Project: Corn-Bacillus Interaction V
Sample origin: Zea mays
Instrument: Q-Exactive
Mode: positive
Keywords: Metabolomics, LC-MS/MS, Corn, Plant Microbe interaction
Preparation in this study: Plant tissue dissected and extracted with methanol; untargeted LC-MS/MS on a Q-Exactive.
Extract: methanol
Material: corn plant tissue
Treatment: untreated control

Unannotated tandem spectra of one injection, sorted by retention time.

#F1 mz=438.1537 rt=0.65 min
Ion m/z	I [%]
130.0509	13
139.0397	10
144.9989	13
162.0235	15
163.0406	13
177.0329	100
202.0473	15
277.0942	29
291.1043	12
360.1308	7

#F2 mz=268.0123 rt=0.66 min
Ion m/z	I [%]
130.9820	41
155.0014	37
173.0122	67
180.0114	61
186.9915	52
201.0070	39
219.0177	65
226.0563	35
244.9968	75
263.0070	100

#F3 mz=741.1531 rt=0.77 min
Ion m/z	I [%]
185.0419	63
203.0526	16
231.0475	33
240.0389	9
264.0351	31
282.0455	35
382.0747	100
383.0772	19
419.0392	12
437.0403	19

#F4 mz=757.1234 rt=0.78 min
Ion m/z	I [%]
226.0055	39
238.0025	27
240.0175	39
256.0125	52
258.0284	24
265.9969	56
268.0128	23
280.0125	100
298.0225	58
457.0196	40

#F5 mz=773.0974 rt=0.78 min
Ion m/z	I [%]
195.9690	100
225.9801	70
234.9896	96
241.9746	66
251.9590	51
252.9661	93
253.9735	57
277.9743	81
295.9840	50
413.0056	89

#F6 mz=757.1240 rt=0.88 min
Ion m/z	I [%]
226.0061	41
238.0020	27
240.0179	40
256.0130	56
258.0286	28
265.9972	58
268.0132	29
280.0126	100
298.0228	61
457.0190	45

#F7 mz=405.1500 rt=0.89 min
Ion m/z	I [%]
96.0452	9
152.0346	55
164.0357	9
180.0290	100
181.0347	25
198.0399	44
245.0999	62
366.0852	8
384.0548	8
385.0561	16

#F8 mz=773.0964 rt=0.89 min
Ion m/z	I [%]
195.9692	100
225.9797	69
234.9898	92
241.9744	59
251.9588	59
252.9665	97
253.9743	55
277.9741	93
295.9845	54
413.0050	75

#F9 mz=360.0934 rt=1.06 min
Ion m/z	I [%]
85.0293	4
96.0452	4
102.0922	3
127.0403	3
152.0344	18
163.0391	11
164.0368	4
180.0291	100
181.0352	9
198.0424	6

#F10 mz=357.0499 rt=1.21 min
Ion m/z	I [%]
90.9774	7
98.9760	13
119.0499	8
147.0442	82
163.0405	11
164.0438	13
219.0179	89
237.0281	100
311.0477	22
329.0542	90

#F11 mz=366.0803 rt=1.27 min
Ion m/z	I [%]
136.0630	21
140.0697	5
166.0509	6
185.0440	6
234.9925	10
320.0805	9
326.0115	7
343.8879	6
348.0755	7
366.0798	100

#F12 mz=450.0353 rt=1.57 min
Ion m/z	I [%]
91.0551	10
163.0388	25
184.9782	22
202.9862	25
237.0073	31
255.0174	100
256.0241	11
273.0278	68
321.0321	12
339.0440	11

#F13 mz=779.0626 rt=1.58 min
Ion m/z	I [%]
150.9936	12
158.9965	17
163.0388	100
218.9975	19
237.0070	86
255.0173	38
264.9901	14
273.0323	15
409.0161	17
454.9975	54

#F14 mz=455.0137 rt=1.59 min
Ion m/z	I [%]
163.0391	82
219.0002	16
237.0071	95
238.0132	6
255.0174	100
256.0247	13
273.0282	64
274.0356	10
321.0327	11
339.0439	13

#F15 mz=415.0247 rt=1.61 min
Ion m/z	I [%]
119.0079	9
127.0401	5
132.9872	35
135.0457	9
145.0289	9
163.0390	100
164.0424	11
225.0167	6
234.9828	10
305.0273	6

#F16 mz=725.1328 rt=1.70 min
Ion m/z	I [%]
210.0071	36
222.0073	27
231.9914	26
240.0178	68
250.0019	46
385.0345	38
425.0288	81
443.0396	100
485.0501	26
545.0712	38

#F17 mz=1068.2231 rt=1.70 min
Ion m/z	I [%]
210.0073	30
231.9916	30
240.0178	52
250.0019	46
385.0344	36
425.0287	89
443.0395	94
485.0500	34
545.0710	100
546.0746	27

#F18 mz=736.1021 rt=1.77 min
Ion m/z	I [%]
147.0443	9
240.0178	16
298.0282	6
322.0291	11
340.0405	6
366.0786	6
413.1207	9
572.0559	8
575.1735	100
576.1763	17

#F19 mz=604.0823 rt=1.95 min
Ion m/z	I [%]
178.0519	24
194.0474	26
210.1519	24
211.1327	38
228.1600	40
254.0370	25
272.0482	27
294.0280	53
312.0386	35
380.0949	100

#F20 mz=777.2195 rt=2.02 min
Ion m/z	I [%]
166.0499	85
167.0534	8
181.0369	12
194.0448	100
195.0483	11
196.0604	58
212.0553	38
224.0554	94
225.0592	12
242.0658	22

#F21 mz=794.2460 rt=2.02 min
Ion m/z	I [%]
166.0499	18
181.0369	11
194.0448	20
196.0604	63
197.0638	6
212.0553	12
224.0554	100
225.0592	13
242.0658	56
243.0691	7

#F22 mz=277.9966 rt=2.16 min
Ion m/z	I [%]
84.9598	100
86.0965	16
102.9703	21
120.9808	10
240.0177	3
277.9963	4

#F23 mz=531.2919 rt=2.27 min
Ion m/z	I [%]
140.0681	33
277.1905	17
283.1583	11
369.2387	27
385.0225	36
403.0340	72
415.0322	16
421.0525	13
427.0410	8
531.2911	100

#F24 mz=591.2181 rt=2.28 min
Ion m/z	I [%]
85.0285	6
232.0708	19
267.1200	100
268.1237	13
299.0544	6
351.1042	11
365.1212	9
429.1734	63
430.1776	15
591.2101	65

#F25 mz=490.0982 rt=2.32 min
Ion m/z	I [%]
85.0293	11
147.0459	14
160.0393	49
161.0453	24
163.0392	47
240.0301	50
248.0525	17
284.1324	11
328.0466	24
490.0983	100

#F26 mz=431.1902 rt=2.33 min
Ion m/z	I [%]
123.0440	4
138.0551	3
166.0499	100
194.0448	20
195.0525	7
224.0559	4
226.0711	5
431.1885	58

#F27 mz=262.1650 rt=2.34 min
Ion m/z	I [%]
84.9598	100
85.0286	4
102.9703	24
120.9809	12
166.0499	4
168.1382	8
178.0527	4
186.1489	19
187.1550	4
229.1335	8

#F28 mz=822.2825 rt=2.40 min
Ion m/z	I [%]
166.0499	41
181.0396	12
194.0476	14
196.0604	100
197.0638	9
224.0555	34
225.0649	9
226.0718	10
256.0814	23
437.1408	29

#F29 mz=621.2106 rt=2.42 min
Ion m/z	I [%]
140.0701	6
185.0419	10
201.0398	6
232.0706	31
233.0780	10
271.0597	100
287.0545	61
288.0579	11
411.1378	6
621.2151	100

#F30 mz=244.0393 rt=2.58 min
Ion m/z	I [%]
86.0972	3
123.0814	3
163.1129	3
166.0515	4
179.9965	28
191.1086	3
197.0152	9
198.0072	100
199.0137	10
216.0181	19

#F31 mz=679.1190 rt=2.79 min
Ion m/z	I [%]
385.0229	59
389.0195	16
401.0178	52
402.0210	14
403.0334	100
404.0365	21
419.0291	17
421.0440	15
469.0456	22
487.0552	23

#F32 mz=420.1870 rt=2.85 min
Ion m/z	I [%]
121.0649	11
133.0667	7
203.1429	9
213.1273	10
231.1381	20
249.1484	100
250.1519	19
288.0585	9
367.1383	9
385.1492	8

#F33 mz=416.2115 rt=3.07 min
Ion m/z	I [%]
253.1408	38
283.0597	29
284.0631	22
313.0704	15
322.1653	21
326.1966	14
354.1911	100
355.1955	19
380.0840	13
398.0969	12

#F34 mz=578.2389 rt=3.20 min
Ion m/z	I [%]
162.0224	10
179.0489	12
231.0473	13
296.1308	12
325.0690	12
328.1578	31
371.1641	23
431.1849	100
432.1870	28
503.2051	15

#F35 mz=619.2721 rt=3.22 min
Ion m/z	I [%]
81.0337	9
95.0500	8
166.0500	86
167.0557	8
193.1225	26
194.0448	100
195.0487	12
211.1330	59
212.0555	65
212.1358	9

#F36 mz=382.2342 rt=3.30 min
Ion m/z	I [%]
81.0708	11
93.0699	17
105.0711	10
147.1187	9
166.0864	100
167.0919	11
255.1174	9
289.1453	14
321.1749	10
382.2358	12

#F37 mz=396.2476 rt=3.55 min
Ion m/z	I [%]
154.0864	10
166.0864	38
167.0897	4
168.1021	100
169.1055	11
254.1750	7

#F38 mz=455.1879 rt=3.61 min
Ion m/z	I [%]
85.0293	7
87.0561	13
131.0719	15
133.0609	48
146.0617	16
171.1403	17
229.0356	14
248.1420	7
249.1482	7
455.1881	100

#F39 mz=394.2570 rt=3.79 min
Ion m/z	I [%]
118.0863	100
119.0899	4
238.1414	23
239.1452	4
394.2566	25

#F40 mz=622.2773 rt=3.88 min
Ion m/z	I [%]
221.0533	8
251.0634	6
278.0739	19
347.1669	6
349.1811	24
475.2236	8
493.2346	80
494.2374	23
605.2597	6
622.2772	100

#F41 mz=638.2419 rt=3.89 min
Ion m/z	I [%]
219.0321	18
255.0325	16
268.0646	17
294.0442	24
312.0497	86
330.0666	21
331.1641	18
349.1686	32
383.1572	27
638.2441	100

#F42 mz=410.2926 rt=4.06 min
Ion m/z	I [%]
154.0883	3
209.1179	4
240.2003	3
254.1750	10
268.1503	3
268.1905	100
269.1938	20
270.2090	3
298.1612	4
410.2899	95

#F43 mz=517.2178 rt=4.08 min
Ion m/z	I [%]
134.9816	5
137.0598	9
184.0735	4
277.1795	4
349.1989	12
405.2248	100
406.2283	30
407.2307	4
423.2353	4
517.2164	20

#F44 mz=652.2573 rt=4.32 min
Ion m/z	I [%]
201.0215	16
219.0328	15
255.0287	20
312.0496	100
328.1007	27
330.0611	26
379.1686	18
523.2146	23
577.2379	16
652.2576	84

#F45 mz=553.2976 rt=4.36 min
Ion m/z	I [%]
86.0965	7
104.1077	2
124.9999	4
184.0733	60
185.0446	2
185.0770	6
331.1055	2
338.2385	2
483.2303	3
553.2977	100

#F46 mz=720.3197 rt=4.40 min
Ion m/z	I [%]
113.0210	14
141.0539	14
157.0472	12
169.0470	20
200.0317	90
218.0417	12
379.0875	92
380.0947	100
381.0991	16
512.2612	18

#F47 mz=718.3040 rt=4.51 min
Ion m/z	I [%]
95.0113	14
96.0191	14
113.0221	16
169.0470	26
194.0482	14
200.0316	56
277.1409	26
379.0871	100
380.0943	84
381.1057	14

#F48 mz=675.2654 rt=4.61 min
Ion m/z	I [%]
497.1821	18
498.1839	9
499.1859	5
643.2376	11
644.2473	20
645.2491	14
657.2585	11
658.2584	8
660.2408	6
675.2664	100

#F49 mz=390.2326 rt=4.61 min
Ion m/z	I [%]
121.0649	9
149.0234	100
167.0339	9
193.1225	5
255.0896	6
269.1057	9
331.1574	14
349.1689	40
350.1730	10
367.1794	10

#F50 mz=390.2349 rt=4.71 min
Ion m/z	I [%]
149.0234	100
255.0904	34
267.0901	44
269.1058	64
273.1007	13
285.1005	57
287.1167	14
331.1579	17
349.1690	38
367.1794	43

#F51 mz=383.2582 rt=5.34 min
Ion m/z	I [%]
93.0699	100
105.0699	79
107.0856	68
109.1012	79
119.0855	72
121.1012	78
145.1012	75
157.1013	81
165.0910	73
221.1535	92

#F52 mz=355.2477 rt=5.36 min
Ion m/z	I [%]
81.0700	91
83.0856	55
93.0699	60
95.0855	100
109.1012	75
119.0857	59
121.1011	65
133.1012	73
137.0961	90
355.2457	99

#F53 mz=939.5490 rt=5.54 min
Ion m/z	I [%]
497.1810	19
556.1953	67
557.1976	36
558.1962	12
597.1979	12
629.2244	100
630.2269	56
631.2255	18
661.2504	52
662.2529	31

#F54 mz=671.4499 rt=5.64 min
Ion m/z	I [%]
260.1644	7
306.1694	12
324.1799	5
347.2195	91
348.2227	20
671.4495	100

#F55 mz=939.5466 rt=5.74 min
Ion m/z	I [%]
497.1810	17
556.1957	82
557.1979	43
558.1964	15
597.1985	12
629.2246	100
630.2271	58
631.2260	18
661.2507	48
662.2531	28

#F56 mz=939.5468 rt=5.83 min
Ion m/z	I [%]
497.1807	18
556.1955	72
557.1977	40
558.1970	13
597.1982	11
629.2245	100
630.2273	60
631.2257	18
661.2507	47
662.2531	27

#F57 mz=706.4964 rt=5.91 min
Ion m/z	I [%]
383.1407	27
439.2031	51
440.2064	12
495.2657	100
496.2688	26
551.3281	46
552.3312	14
607.3910	45
608.3942	14
663.4537	29

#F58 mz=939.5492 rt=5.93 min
Ion m/z	I [%]
497.1812	17
556.1954	63
557.1978	35
558.1967	12
629.2244	100
630.2271	55
631.2262	19
661.2507	49
662.2533	26
663.2513	10

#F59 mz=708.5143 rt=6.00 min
Ion m/z	I [%]
383.1407	26
439.2029	50
495.2655	100
496.2686	49
551.3279	54
552.3307	28
607.3908	50
608.3945	36
663.4530	35
664.4567	27

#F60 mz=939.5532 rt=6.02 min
Ion m/z	I [%]
497.1809	17
556.1953	79
557.1974	42
558.1973	13
597.1983	12
629.2242	100
630.2269	59
631.2253	18
661.2505	45
662.2533	28

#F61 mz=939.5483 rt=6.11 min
Ion m/z	I [%]
497.1813	22
556.1955	89
557.1979	47
558.1962	15
597.1985	13
629.2244	100
630.2271	59
631.2250	17
661.2507	45
662.2533	27

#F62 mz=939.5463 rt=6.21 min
Ion m/z	I [%]
497.1810	18
556.1953	75
557.1976	40
558.1952	14
601.2297	12
629.2244	100
630.2268	57
631.2250	17
661.2506	46
662.2531	26

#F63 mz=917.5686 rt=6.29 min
Ion m/z	I [%]
503.2442	100
504.2471	40
552.2737	36
565.2452	69
579.2608	67
580.2646	45
607.2542	49
639.2848	71
885.5538	47
886.5566	36

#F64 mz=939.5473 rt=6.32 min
Ion m/z	I [%]
497.1810	19
556.1951	82
557.1972	43
601.2297	36
602.2322	33
603.2308	19
629.2243	100
630.2269	53
661.2505	44
662.2531	26

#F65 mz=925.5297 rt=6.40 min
Ion m/z	I [%]
556.1955	77
557.1970	42
558.1931	17
614.1943	26
615.1913	21
629.2238	100
630.2265	65
631.2221	19
646.2222	21
647.2270	34

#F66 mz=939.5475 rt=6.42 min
Ion m/z	I [%]
497.1810	23
556.1953	100
557.1974	56
601.2301	21
602.2324	18
629.2244	95
630.2271	57
631.2256	19
661.2507	46
662.2530	26

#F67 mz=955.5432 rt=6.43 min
Ion m/z	I [%]
513.1755	49
555.1870	66
556.1884	36
572.1894	51
627.2073	81
628.2112	41
645.2186	68
646.2194	40
677.2458	100
678.2508	61

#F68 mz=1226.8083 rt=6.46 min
Ion m/z	I [%]
203.1065	14
219.1743	8
259.1689	100
260.1722	18

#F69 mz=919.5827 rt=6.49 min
Ion m/z	I [%]
507.2384	13
511.2338	15
571.2552	18
581.2780	75
582.2807	31
609.2716	25
640.2912	30
641.2972	100
642.3015	47
919.5937	69

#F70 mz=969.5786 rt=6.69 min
Ion m/z	I [%]
474.1662	25
490.1964	43
524.2046	62
525.2072	30
538.2189	28
539.2273	100
540.2336	77
627.2454	77
628.2480	39
818.5455	20

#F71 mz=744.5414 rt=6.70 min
Ion m/z	I [%]
102.0677	11
117.0911	13
216.1392	8
244.1370	10
262.1434	8
285.2421	11
308.1482	11
572.3915	11
684.5172	13
744.5383	100

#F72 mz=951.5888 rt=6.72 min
Ion m/z	I [%]
440.1596	38
458.1708	53
538.2203	26
539.2255	27
597.2344	79
598.2371	45
609.2332	26
672.2825	22
883.4610	26
951.5938	100

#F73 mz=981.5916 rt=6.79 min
Ion m/z	I [%]
253.1013	41
281.1277	78
611.2499	58
621.2347	100
622.2359	42
639.2477	38
671.2700	40
702.2882	48
703.2930	46
981.5930	63

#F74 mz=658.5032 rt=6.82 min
Ion m/z	I [%]
89.0608	1
209.0824	1
227.0916	7
322.1302	2
434.2513	8
435.2626	3
546.3756	21
547.3815	7
548.3860	1
658.5020	100

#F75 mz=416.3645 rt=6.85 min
Ion m/z	I [%]
150.0676	22
151.0754	100
152.0809	11
164.0831	5
177.0909	5
191.1066	29
192.1097	4
416.3648	78

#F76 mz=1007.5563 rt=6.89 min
Ion m/z	I [%]
556.1964	100
557.1964	45
629.2235	90
630.2265	51
631.2357	17
661.2534	40
662.2532	21
683.3737	18
939.6002	85
940.6076	55

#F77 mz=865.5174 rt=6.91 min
Ion m/z	I [%]
81.0708	5
459.2177	9
460.2246	11
461.2300	9
533.2547	94
534.2573	40
592.2675	28
593.2755	100
594.2787	39
638.4848	6

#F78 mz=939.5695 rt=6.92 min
Ion m/z	I [%]
497.1816	24
556.1955	100
557.1974	52
558.1965	17
629.2251	87
630.2275	47
631.2249	17
661.2544	41
662.2557	25
683.3607	15

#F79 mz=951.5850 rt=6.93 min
Ion m/z	I [%]
538.2201	32
539.2261	28
597.2341	100
598.2383	55
613.2668	24
641.2626	24
672.2786	31
673.2831	24
919.5585	16
951.5840	66

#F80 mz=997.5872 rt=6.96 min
Ion m/z	I [%]
253.1373	25
270.1399	25
279.1163	30
297.1273	40
311.1025	72
339.1328	75
357.1437	45
623.2574	31
655.2392	100
656.2415	46

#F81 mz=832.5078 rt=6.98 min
Ion m/z	I [%]
83.0863	6
102.0685	7
390.1822	13
418.1766	11
494.1923	30
495.1947	16
522.1866	100
523.1904	34
554.2116	9
764.5579	8

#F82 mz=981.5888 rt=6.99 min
Ion m/z	I [%]
281.1279	81
325.1181	100
353.1139	86
385.1382	96
541.2454	65
611.2491	100
671.2758	73
702.2870	68
963.5840	86
981.5938	74

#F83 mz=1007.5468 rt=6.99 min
Ion m/z	I [%]
497.1893	14
556.1949	100
557.1991	51
558.2081	18
629.2253	73
630.2265	35
661.2469	29
662.2670	15
939.5991	32
940.6064	25
